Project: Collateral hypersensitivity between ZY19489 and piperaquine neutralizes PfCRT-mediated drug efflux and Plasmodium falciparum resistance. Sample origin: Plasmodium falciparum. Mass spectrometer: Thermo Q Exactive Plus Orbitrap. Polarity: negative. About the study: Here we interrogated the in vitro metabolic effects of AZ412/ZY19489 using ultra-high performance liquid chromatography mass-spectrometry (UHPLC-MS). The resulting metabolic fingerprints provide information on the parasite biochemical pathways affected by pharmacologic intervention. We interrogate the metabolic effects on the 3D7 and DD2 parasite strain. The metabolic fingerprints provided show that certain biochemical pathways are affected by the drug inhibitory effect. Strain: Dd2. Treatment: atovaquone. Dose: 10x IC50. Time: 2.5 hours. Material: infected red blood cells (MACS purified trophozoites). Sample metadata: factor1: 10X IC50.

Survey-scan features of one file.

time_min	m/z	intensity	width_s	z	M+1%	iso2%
15.24	195.030	7.7e4	28	-	-	-
15.26	315.182	1.2e5	6	-	-	-
15.27	263.112	2.9e5	8	-	-	-
15.27	261.096	2.8e5	7	1	10	-
15.27	224.129	2.4e5	11	1	12	-
15.27	384.240	2.1e5	6	1	24	-
15.27	386.255	2.1e5	8	1	23	-
15.27	219.087	2.1e5	8	-	-	-
15.27	214.145	2.1e5	24	1	12	-
15.27	262.115	1.3e5	9	-	-	-
15.27	159.092	7.2e4	8	-	-	-
15.27	260.106	7.1e4	6	-	-	-
15.29	260.100	1.4e5	7	-	-	-
15.29	200.986	9.1e4	5	-	-	-
15.30	284.223	1.2e5	12	-	-	-
15.31	186.077	4.1e5	11	-	-	-
15.31	198.114	3.7e5	33	1	12	-
15.31	264.137	2.8e5	12	1	14	31
15.31	242.140	2.5e5	27	1	15	-
15.31	219.087	2.4e5	12	-	-	-
15.31	258.135	2.0e5	18	-	-	-
15.31	294.170	1.5e5	12	-	-	-
15.31	401.339	1.1e5	46	-	-	-
15.31	242.213	9.7e4	15	-	-	-
15.32	321.066	2.8e5	7	-	-	-
15.32	345.276	2.3e5	9	1	21	-
15.32	496.027	1.3e5	6	-	-	-
15.32	238.072	8.6e4	6	-	-	-
15.33	203.093	1.5e5	5	-	-	-
15.33	342.045	1.1e5	6	-	-	-
15.34	143.108	4.1e5	9	1	9	-
15.34	357.142	7.1e4	8	-	-	-
15.35	169.062	1.1e5	7	-	-	-
15.36	302.052	3.6e5	7	1	13	-
15.36	191.093	3.1e5	10	-	-	-
15.37	203.093	2.0e5	8	-	-	-
15.37	495.081	1.5e5	8	-	-	-
15.37	453.214	1.5e5	6	1	26	-
15.37	197.082	1.3e5	13	-	-	-
15.37	286.130	7.5e4	8	-	-	-
15.38	457.245	6.9e5	5	1	21	4
15.38	455.229	4.2e5	5	1	28	-
15.38	360.130	1.7e5	6	-	-	-
15.38	439.159	1.5e5	5	-	-	-
15.38	154.051	7.6e4	8	-	-	-
15.39	170.119	3.8e5	55	-	-	-
15.39	385.187	3.4e5	6	1	22	-
15.39	123.624	3.3e5	6	-	-	-
15.39	323.131	2.5e5	6	1	15	30
15.39	212.093	1.5e5	11	-	-	-
15.39	603.262	1.3e5	5	1	43	-
15.39	344.136	1.0e5	5	-	-	-
15.39	180.103	1.0e5	34	-	-	-
15.39	480.088	8.9e4	6	-	-	-
15.39	401.182	8.6e4	7	-	-	-
15.39	191.020	8.4e4	5	-	-	-
15.39	337.147	7.7e4	6	-	-	-
15.39	322.135	7.2e4	6	-	-	-
15.40	481.085	3.6e5	6	1	15	-
15.40	303.193	1.7e5	12	-	-	-
15.40	395.111	1.3e5	6	-	-	-
15.40	374.255	1.2e5	9	-	-	-
15.40	227.090	1.2e5	8	-	-	-
15.40	130.944	1.2e5	15	-	-	-
15.40	235.097	9.8e4	7	-	-	-
15.40	450.083	8.8e4	6	-	-	-
15.41	166.087	1.5e5	10	-	-	-
15.41	204.124	8.0e4	17	-	-	-
15.41	363.143	8.0e4	6	-	-	-
15.41	127.001	7.6e4	61	-	-	-
15.42	250.115	1.4e5	9	-	-	-
15.43	442.209	7.1e5	5	1	22	-
15.43	189.094	2.1e5	8	-	-	-
15.43	230.140	1.0e5	13	-	-	-
15.43	258.208	8.2e4	11	-	-	-
15.43	152.072	8.1e4	10	-	-	-
15.43	290.198	7.5e4	11	-	-	-
15.44	153.016	4.1e5	43	-	-	-
15.44	152.019	2.9e5	44	-	-	-
15.44	251.112	2.7e5	10	-	-	-
15.44	226.070	1.7e5	7	-	-	-
15.44	116.072	9.4e4	8	-	-	-
15.44	259.097	9.0e4	6	-	-	-
15.45	215.093	2.3e5	7	-	-	-
15.45	133.009	9.5e4	43	-	-	-
15.46	186.114	4.3e5	8	-	-	-
15.46	184.134	1.1e5	11	-	-	-
15.47	181.124	1.7e5	7	-	-	-
15.49	304.553	1.9e5	5	2	21	-
15.50	188.093	2.3e5	4	-	-	-
15.50	261.135	1.6e5	6	-	-	-
15.50	218.031	1.2e5	5	-	-	-
15.50	632.096	9.0e4	6	-	-	-
15.51	226.145	5.4e5	332	-	-	-
15.51	168.103	3.3e5	4	-	-	-
15.51	200.953	1.9e5	5	-	-	-
15.51	151.023	1.1e5	45	-	-	-
15.51	220.027	1.0e5	5	-	-	-
15.51	219.028	8.5e4	5	-	-	-
15.52	328.250	8.2e4	12	1	15	-
